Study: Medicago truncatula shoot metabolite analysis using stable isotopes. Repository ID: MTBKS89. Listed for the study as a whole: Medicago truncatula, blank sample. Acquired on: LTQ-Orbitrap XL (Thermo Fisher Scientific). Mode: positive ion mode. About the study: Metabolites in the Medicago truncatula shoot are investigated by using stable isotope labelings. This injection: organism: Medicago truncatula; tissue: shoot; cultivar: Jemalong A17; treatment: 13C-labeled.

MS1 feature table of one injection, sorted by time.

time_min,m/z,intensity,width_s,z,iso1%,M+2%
5.90,118.041,2.3e5,10,-,-,-
5.90,274.138,2.2e5,10,-,-,-
5.90,266.118,2.1e5,11,-,-,-
5.90,188.633,1.9e5,15,-,-,-
5.90,188.630,1.9e5,19,-,-,-
5.90,188.626,1.9e5,19,-,-,-
5.90,116.034,1.8e5,10,-,-,-
5.90,1039.840,1.7e5,6,-,-,-
5.90,990.469,1.6e5,6,3,95,-
5.90,889.404,1.2e5,8,1,77,83
5.90,577.483,1.2e5,18,-,-,-
5.93,137.082,4.1e5,11,-,-,-
5.93,155.093,4.0e5,7,-,-,-
5.93,590.752,2.9e5,7,2,73,-
5.93,137.058,1.9e5,10,-,-,-
5.93,657.280,1.5e5,11,2,98,-
5.93,154.090,1.3e5,6,-,-,-
5.93,726.318,1.3e5,10,2,110,-
5.95,281.117,4.0e5,6,-,-,-
5.95,640.243,2.3e5,6,-,-,-
5.95,590.251,2.2e5,11,-,-,-
5.95,639.239,2.0e5,6,-,-,-
5.95,774.303,1.6e5,13,1,69,104
5.95,503.172,1.6e5,6,-,-,-
5.95,505.179,1.5e5,6,-,-,-
5.95,506.182,1.5e5,14,-,-,-
5.95,136.079,1.5e5,7,-,-,-
5.95,507.186,1.5e5,6,-,-,-
5.95,589.749,1.4e5,7,-,-,-
5.95,135.048,1.4e5,7,-,-,-
5.98,136.052,4.6e5,7,-,-,-
5.98,641.246,2.1e5,10,-,-,-
5.98,642.249,1.7e5,13,-,-,-
5.98,170.112,1.5e5,6,-,-,-
6.00,412.189,2.5e5,7,-,-,-
6.00,411.185,1.9e5,7,-,-,-
6.00,413.192,1.7e5,8,-,-,-
6.02,286.154,5.2e5,8,-,-,-
6.02,148.080,4.4e5,8,-,-,-
6.02,147.077,3.7e5,7,-,-,-
6.02,285.150,3.1e5,7,-,-,-
6.02,303.179,3.0e5,7,-,-,-
6.02,301.173,2.4e5,7,-,-,-
6.02,284.147,2.3e5,8,-,-,-
6.02,132.057,2.0e5,7,-,-,-
6.02,151.087,1.6e5,7,-,-,-
6.02,153.090,1.5e5,8,-,-,-
6.04,190.049,4.9e5,8,-,-,-
6.04,302.176,3.4e5,7,-,-,-
6.04,189.046,2.5e5,8,-,-,-
6.04,102.055,1.9e5,26,-,-,-
6.04,388.142,1.5e5,10,-,-,-
6.07,106.068,6.8e5,11,-,-,-
6.07,105.065,4.5e5,24,-,-,-
6.07,104.062,1.3e5,27,-,-,-
6.07,387.139,1.2e5,10,-,-,-
6.09,122.072,3.2e5,6,-,-,-
6.09,222.029,1.2e5,7,-,-,-
6.11,119.064,3.6e5,66,-,-,-
6.11,120.066,3.3e5,11,-,-,-
6.11,188.067,1.3e5,7,-,-,-
6.14,436.343,1.8e5,11,1,29,-
6.14,113.000,1.7e5,6,-,-,-
6.14,208.191,1.3e5,10,-,-,-
6.16,122.072,3.7e5,9,-,-,-
6.16,163.133,2.4e5,67,-,-,-
6.19,195.088,5.9e5,23,-,-,-
6.19,195.155,2.9e5,7,-,-,-
6.19,196.158,2.5e5,7,-,-,-
6.19,189.135,2.2e5,9,-,-,-
6.19,194.152,1.9e5,7,-,-,-
6.19,266.109,1.6e5,7,-,-,-
6.19,190.138,1.4e5,9,-,-,-
6.21,107.117,6.1e5,4,1,8,8
6.21,139.098,5.7e5,4,-,-,-
6.21,150.067,4.9e5,7,-,-,-
6.21,144.048,2.6e5,10,-,-,-
6.21,366.064,1.3e5,6,-,-,-
6.21,149.064,1.3e5,7,-,-,-
6.23,138.095,4.0e5,6,-,-,-
6.23,134.063,2.1e5,9,-,-,-
6.23,137.091,1.9e5,6,-,-,-
6.23,118.060,1.9e5,54,-,-,-
6.26,106.114,5.5e5,7,-,-,-
6.26,107.081,4.8e5,7,-,-,-
6.26,105.110,2.9e5,7,-,-,-
6.26,352.340,2.2e5,58,-,-,-
6.26,279.233,1.5e5,6,-,-,-
6.26,278.229,1.3e5,6,-,-,-
6.26,275.219,1.2e5,6,-,-,-
6.28,270.130,5.6e5,7,-,-,-
6.28,271.134,5.5e5,7,-,-,-
6.28,269.127,3.1e5,7,-,-,-
6.28,268.124,1.6e5,7,-,-,-
6.28,106.077,1.5e5,6,-,-,-
6.31,180.116,3.8e5,8,-,-,-
6.31,201.107,2.1e5,10,-,-,-
6.31,103.050,1.7e5,65,-,-,-
6.31,202.110,1.6e5,10,-,-,-
6.31,200.103,1.4e5,10,-,-,-
6.31,164.093,1.3e5,8,-,-,-
6.31,165.097,1.3e5,8,1,6,-
6.31,171.070,1.2e5,8,-,-,-
6.31,179.113,1.2e5,8,-,-,-
6.31,177.106,1.2e5,8,-,-,-
6.33,120.066,1.4e5,9,-,-,-
6.33,151.070,1.3e5,9,-,-,-
6.33,158.093,1.2e5,12,-,-,-
6.36,138.050,2.1e5,9,-,-,-
6.36,178.065,1.5e5,6,-,-,-
6.36,137.047,1.5e5,9,-,-,-
6.38,120.040,6.3e5,12,-,-,-
6.38,136.063,5.8e5,5,1,9,-
6.38,119.036,3.9e5,11,-,-,-
6.38,205.082,1.7e5,14,-,-,-
6.38,118.033,1.3e5,11,-,-,-
6.43,263.088,4.1e5,17,1,9,-
6.43,180.068,2.3e5,8,-,-,-
6.43,180.066,1.5e5,9,-,-,-
6.46,134.056,6.9e5,11,-,-,-
6.46,539.205,6.4e5,8,-,-,-
6.46,538.202,4.9e5,8,-,-,-
6.46,540.209,4.6e5,8,1,37,-
6.46,537.199,4.6e5,8,-,-,-
6.46,355.124,4.4e5,8,-,-,-
6.46,536.195,3.7e5,8,-,-,-
6.46,717.267,3.6e5,8,-,-,-
6.46,314.132,3.5e5,15,-,-,-
6.46,718.270,3.4e5,8,-,-,-
6.46,716.264,3.4e5,8,-,-,-
6.46,719.274,3.1e5,8,1,56,19
6.46,715.260,2.6e5,6,-,-,-
6.46,535.192,2.1e5,8,-,-,-
6.46,714.257,1.9e5,6,-,-,-
6.46,354.120,1.6e5,8,-,-,-
6.46,896.332,1.4e5,8,1,83,69
6.46,182.131,1.4e5,6,-,-,-
6.46,353.117,1.2e5,8,-,-,-
6.49,317.142,6.9e5,15,-,-,-
6.49,315.136,6.0e5,15,-,-,-
6.49,313.129,3.7e5,14,-,-,-
6.49,180.069,2.7e5,9,-,-,-
6.49,380.116,2.2e5,12,-,-,-
6.49,379.112,2.0e5,12,-,-,-
6.49,226.133,1.3e5,9,-,-,-
6.49,181.082,1.2e5,11,-,-,-
6.51,202.054,6.3e5,19,-,-,-
6.51,217.025,6.3e5,14,-,-,-
6.51,382.122,4.9e5,12,-,-,-
6.51,381.119,3.7e5,14,-,-,-
6.51,202.082,3.4e5,6,1,7,-
6.51,313.192,3.2e5,8,-,-,-
6.51,314.195,3.1e5,8,-,-,-
6.51,215.018,2.9e5,15,-,-,-
6.51,201.051,2.9e5,17,-,-,-
6.51,383.126,2.5e5,14,-,-,-
6.51,216.021,2.2e5,14,-,-,-
6.51,312.189,1.8e5,6,-,-,-
6.51,312.126,1.6e5,15,-,-,-
6.51,315.199,1.5e5,8,-,-,-
6.51,221.029,1.3e5,15,-,-,-
6.51,378.109,1.2e5,12,-,-,-
6.54,123.079,6.1e5,11,-,-,-
6.54,122.075,5.9e5,9,-,-,-
6.54,133.061,5.6e5,35,-,-,-
6.54,199.044,1.6e5,16,-,-,-
6.54,121.080,1.4e5,13,-,-,-
6.54,121.072,1.2e5,9,-,-,-
6.54,182.048,1.2e5,8,-,-,-
6.59,119.090,4.1e5,8,-,-,-
6.59,196.120,3.9e5,8,-,-,-
6.59,198.126,2.2e5,8,-,-,-
6.59,194.113,2.1e5,8,-,-,-
6.59,193.109,1.2e5,8,-,-,-
6.62,195.116,3.4e5,8,-,-,-
6.62,197.123,3.1e5,8,-,-,-
6.62,129.066,1.3e5,8,-,-,-
6.64,439.136,1.6e5,8,-,-,-
6.64,438.132,1.5e5,8,-,-,-
6.67,139.098,1.9e5,9,-,-,-
6.67,175.030,1.6e5,12,-,-,-
6.67,436.343,1.5e5,23,1,25,-
6.67,134.081,1.2e5,9,-,-,-
6.67,159.056,1.2e5,11,-,-,-
6.69,210.174,4.4e5,8,-,-,-
6.69,211.177,2.8e5,8,-,-,-
6.69,209.171,2.8e5,8,-,-,-
6.69,203.150,2.4e5,8,-,-,-
6.69,208.167,1.9e5,8,-,-,-
6.69,204.154,1.7e5,8,-,-,-
6.69,205.157,1.4e5,9,-,-,-
6.72,135.068,5.9e5,22,-,-,-
6.72,118.052,4.9e5,6,-,-,-
6.72,159.051,3.8e5,6,-,-,-
6.72,324.119,3.7e5,6,-,-,-
6.72,323.116,3.3e5,6,-,-,-
6.72,160.055,2.9e5,8,-,-,-
6.72,325.123,2.3e5,6,-,-,-
6.72,180.091,1.7e5,6,-,-,-
6.72,248.117,1.7e5,9,-,-,-
6.72,185.047,1.3e5,6,-,-,-
6.72,117.049,1.2e5,6,-,-,-
6.72,179.088,1.2e5,6,-,-,-
6.74,173.056,4.9e5,6,-,-,-
6.74,179.076,1.8e5,8,-,-,-
6.74,176.066,1.7e5,6,-,-,-
6.74,178.073,1.5e5,6,-,-,-
6.74,175.063,1.3e5,6,-,-,-
6.74,174.059,1.2e5,6,-,-,-
6.74,217.082,1.2e5,8,-,-,-
6.77,294.141,2.0e5,8,-,-,-
6.77,348.145,2.0e5,6,-,-,-
6.77,526.210,1.5e5,6,-,-,-
6.77,295.144,1.5e5,8,-,-,-
6.77,293.137,1.5e5,8,-,-,-
6.77,349.149,1.3e5,6,-,-,-
6.80,532.223,6.0e5,11,-,-,-
6.80,487.218,5.9e5,13,-,-,-
6.80,534.229,5.9e5,11,1,45,12
6.80,374.136,4.6e5,13,-,-,-
6.80,118.078,4.4e5,8,-,-,-
6.80,531.219,4.2e5,11,-,-,-
6.80,473.238,3.9e5,7,-,-,-
6.80,472.235,2.6e5,7,-,-,-
6.80,474.241,2.5e5,7,-,-,-
6.80,116.071,2.4e5,8,-,-,-
6.80,485.212,2.4e5,10,-,-,-
6.80,389.107,2.2e5,13,-,-,-
6.80,373.133,2.2e5,13,2,48,-
6.80,530.216,2.2e5,13,-,-,-
6.80,885.376,1.9e5,10,-,-,-
6.80,167.121,1.9e5,7,-,-,-
6.80,167.093,1.7e5,8,-,-,-
6.80,471.231,1.7e5,7,-,-,-
6.80,475.245,1.5e5,7,-,-,-
6.80,259.103,1.4e5,8,-,-,-
6.80,160.097,1.3e5,10,-,-,-
6.83,1075.489,6.7e5,6,1,95,90
6.83,491.232,6.4e5,13,1,6,-
6.83,399.219,6.4e5,10,-,-,-
6.83,334.144,5.6e5,10,-,-,-
6.83,390.110,5.5e5,13,-,-,-
6.83,352.154,5.5e5,10,-,-,-
6.83,721.331,5.3e5,8,-,-,-
6.83,728.293,5.3e5,10,-,-,-
6.83,729.297,5.1e5,10,1,62,28
6.83,1074.485,4.9e5,6,-,-,-
6.83,398.216,4.8e5,10,-,-,-
6.83,706.312,4.5e5,6,-,-,-
6.83,400.222,4.5e5,10,-,-,-
6.83,727.290,4.5e5,10,-,-,-
6.83,707.315,4.0e5,8,1,73,23
6.83,486.215,3.6e5,13,-,-,-
6.83,1073.482,3.3e5,6,-,-,-
6.83,705.308,3.3e5,8,-,-,-
6.83,539.242,3.0e5,8,-,-,-
6.83,745.271,3.0e5,10,1,60,25
6.83,726.287,2.9e5,10,-,-,-
6.83,744.268,2.7e5,10,-,-,-
6.83,367.174,2.6e5,12,-,-,-
6.83,169.080,2.6e5,14,-,-,-
6.83,720.328,2.5e5,8,-,-,-
6.83,540.245,2.5e5,8,1,49,-
6.83,397.212,2.4e5,10,-,-,-
6.83,333.140,2.3e5,10,-,-,-
6.83,842.379,2.3e5,10,1,68,38
6.83,151.070,2.1e5,10,-,-,-
6.83,743.264,2.1e5,10,-,-,-
6.83,168.077,2.0e5,10,-,-,-
6.83,886.380,2.0e5,10,1,71,39
6.83,725.284,2.0e5,10,-,-,-
6.83,351.151,2.0e5,10,-,-,-
6.83,538.238,2.0e5,8,-,-,-
6.83,704.305,2.0e5,8,-,-,-
6.83,168.096,2.0e5,8,-,-,-
6.83,300.129,1.9e5,10,-,-,-
6.83,521.231,1.7e5,6,-,-,-
6.83,372.633,1.7e5,8,-,-,-
6.83,150.067,1.7e5,10,-,-,-
6.83,1072.479,1.7e5,6,-,-,-
6.83,549.210,1.6e5,6,2,79,-
6.83,841.375,1.6e5,10,-,-,-
6.83,1080.444,1.6e5,8,1,95,84
6.83,742.261,1.6e5,10,-,-,-
6.83,301.132,1.5e5,10,-,-,-
6.83,299.126,1.5e5,10,-,-,-
6.83,520.247,1.5e5,6,-,-,-
6.83,133.059,1.5e5,10,-,-,-
6.83,884.373,1.5e5,10,-,-,-
6.83,548.708,1.4e5,8,-,-,-
6.83,519.244,1.4e5,6,-,-,-
6.83,840.372,1.4e5,10,-,-,-
6.83,529.213,1.3e5,12,-,-,-
6.83,132.056,1.3e5,10,-,-,-
6.83,1079.441,1.3e5,6,-,-,-
6.83,537.235,1.3e5,6,-,-,-
6.83,522.234,1.2e5,6,-,-,-
6.85,514.246,4.2e5,7,-,-,-
6.85,163.099,3.5e5,8,-,-,-
6.85,513.243,3.1e5,7,-,-,-
6.85,162.096,3.1e5,7,-,-,-
6.85,515.250,3.0e5,8,-,-,-
6.85,512.239,1.6e5,7,-,-,-
6.85,217.071,1.3e5,12,-,-,-
6.88,136.088,2.7e5,9,-,-,-
6.88,230.124,2.5e5,9,-,-,-
6.88,134.081,2.5e5,9,-,-,-
6.88,276.139,1.7e5,9,-,-,-
6.88,228.118,1.5e5,9,-,-,-
6.88,212.114,1.2e5,9,-,-,-
6.91,309.169,6.4e5,8,-,-,-
6.91,293.145,5.8e5,8,-,-,-
6.91,308.165,3.6e5,8,-,-,-
6.91,430.216,3.5e5,8,-,-,-
6.91,331.101,3.4e5,8,-,-,-
6.91,315.127,3.2e5,8,-,-,-
6.91,292.142,3.1e5,8,-,-,-
6.91,429.212,2.9e5,8,-,-,-
6.91,431.219,2.5e5,8,-,-,-
6.91,428.209,2.4e5,8,-,-,-
6.91,664.329,2.3e5,7,1,68,35
6.91,229.121,2.2e5,9,-,-,-
6.91,143.082,2.0e5,12,-,-,-
6.91,109.068,1.9e5,7,-,-,-
6.91,663.326,1.8e5,7,-,-,-
6.91,126.075,1.7e5,7,-,-,-
6.91,669.285,1.7e5,7,-,-,-
6.91,662.322,1.7e5,7,-,-,-
6.91,125.072,1.7e5,8,-,-,-
6.91,307.162,1.7e5,8,-,-,-
6.91,291.139,1.6e5,8,-,-,-
6.91,668.281,1.6e5,7,-,-,-
6.91,339.207,1.5e5,7,-,-,-
6.91,427.206,1.5e5,8,-,-,-
6.91,670.288,1.4e5,7,-,-,-
6.91,340.210,1.3e5,10,-,-,-
6.91,667.278,1.3e5,7,-,-,-
6.94,333.108,4.4e5,8,-,-,-
6.94,317.134,4.4e5,8,-,-,-
6.94,332.105,4.3e5,8,-,-,-
6.94,316.130,4.0e5,8,-,-,-
6.94,205.119,2.8e5,7,-,-,-
6.94,314.124,1.9e5,7,-,-,-
6.94,330.098,1.9e5,8,-,-,-
6.94,207.125,1.7e5,8,-,-,-
6.97,190.119,1.2e5,6,-,-,-
6.99,325.163,3.5e5,7,-,-,-
6.99,324.159,3.1e5,9,-,-,-
6.99,158.093,2.9e5,9,-,-,-
6.99,341.186,2.5e5,6,-,-,-
6.99,342.189,2.3e5,7,-,-,-
6.99,157.089,2.1e5,9,-,-,-
6.99,326.166,2.1e5,6,-,-,-
6.99,323.156,1.9e5,8,-,-,-
6.99,347.144,1.9e5,11,-,-,-
6.99,330.140,1.8e5,9,-,-,-
6.99,346.141,1.7e5,7,-,-,-
6.99,340.182,1.6e5,6,-,-,-
6.99,153.076,1.5e5,7,-,-,-
6.99,363.119,1.4e5,6,-,-,-
6.99,321.149,1.3e5,6,-,-,-
6.99,362.115,1.3e5,6,-,-,-
6.99,156.086,1.2e5,7,-,-,-
6.99,322.153,1.2e5,6,-,-,-
7.02,176.011,4.9e5,7,-,-,-
7.02,419.174,3.6e5,5,-,-,-
7.02,110.060,3.0e5,7,-,-,-
7.04,280.120,6.4e5,7,-,-,-
7.04,414.158,6.0e5,5,-,-,-
7.04,412.151,5.2e5,5,-,-,-
7.04,283.130,4.2e5,7,-,-,-
7.04,160.037,3.8e5,8,-,-,-
7.04,418.171,2.9e5,5,-,-,-
7.04,298.088,2.8e5,5,1,32,-
7.04,177.014,2.6e5,8,-,-,-
7.04,161.040,2.4e5,7,-,-,-
7.04,297.085,2.2e5,5,-,-,-
7.04,314.062,1.9e5,5,-,-,-
7.04,111.064,1.9e5,7,-,-,-
7.04,313.059,1.9e5,5,-,-,-
7.04,417.168,1.7e5,5,-,-,-
7.06,230.097,2.5e5,20,-,-,-
7.08,268.033,3.6e5,20,-,-,-
7.08,340.081,2.4e5,7,-,-,-
7.08,229.094,2.2e5,20,-,-,-
7.08,267.030,1.4e5,18,-,-,-
7.08,345.098,1.2e5,7,-,-,-
7.08,248.117,1.2e5,8,-,-,-
7.11,253.063,5.2e5,18,-,-,-
7.11,269.037,4.4e5,18,-,-,-
7.11,252.060,4.1e5,18,-,-,-
7.11,251.056,2.0e5,16,-,-,-
7.13,135.103,6.2e5,7,-,-,-
7.13,136.107,6.1e5,7,-,-,-
7.13,134.100,2.6e5,7,-,-,-
7.13,101.060,1.9e5,13,-,-,-
7.13,314.076,1.4e5,6,-,-,-
7.16,247.104,6.5e5,19,-,-,-
7.16,264.118,3.6e5,6,-,-,-
7.16,249.111,3.5e5,6,-,-,-
